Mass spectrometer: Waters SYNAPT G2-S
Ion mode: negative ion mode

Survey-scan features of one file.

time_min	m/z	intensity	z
13.92	556.813	6.1e2	-
13.92	346.840	5.9e2	-
13.92	196.912	5.0e2	-
13.92	574.756	4.5e2	-
13.92	272.884	4.4e2	-
13.92	205.934	3.3e2	-
13.92	576.754	3.2e2	-
13.92	190.874	3.2e2	-
13.92	496.781	2.8e2	1
13.92	426.805	2.4e2	-
13.92	546.754	2.3e2	-
13.92	475.800	2.2e2	-
13.92	279.866	1.9e2	-
13.92	439.822	1.8e2	-
13.92	502.789	1.7e2	-
13.92	457.792	1.7e2	-
13.98	271.874	8.4e2	-
13.98	211.908	8.0e2	-
13.98	241.898	5.5e2	-
13.98	245.858	4.9e2	-
13.98	388.802	3.7e2	-
13.98	401.831	2.9e2	-
13.98	692.788	2.3e2	-
13.98	408.852	2.3e2	-
13.98	392.846	2.3e2	-
13.98	392.777	2.1e2	-
13.98	261.888	1.5e2	-
13.98	438.780	1.2e2	-
14.06	309.869	5.2e2	-
14.06	149.928	3.9e2	-
14.06	398.858	3.4e2	-
14.06	303.913	2.5e2	-
14.06	376.876	2.5e2	-
14.06	145.061	2.2e2	-
14.06	582.765	1.9e2	-
14.06	644.742	1.6e2	-
14.06	549.809	1.6e2	-
14.11	428.794	5.2e2	-
14.11	307.889	4.2e2	-
14.11	381.831	3.5e2	-
14.11	650.758	3.4e2	-
14.11	542.780	1.8e2	-
14.19	196.916	3.6e2	-
14.19	446.905	2.8e2	-
14.19	225.868	2.2e2	-
14.19	208.932	2.0e2	-
14.19	479.780	1.3e2	-
14.19	318.881	1.2e2	-
14.25	248.900	4.3e2	-
14.25	346.838	2.5e2	-
14.25	459.822	1.7e2	-
14.25	445.845	1.4e2	-
14.38	279.852	1.9e2	-
14.38	435.852	1.8e2	-
14.44	245.877	1.7e2	-
14.44	633.789	1.3e2	-
14.52	156.895	2.6e2	-
14.52	410.786	1.0e2	-
14.58	241.887	3.5e2	-
14.71	326.907	1.9e2	-
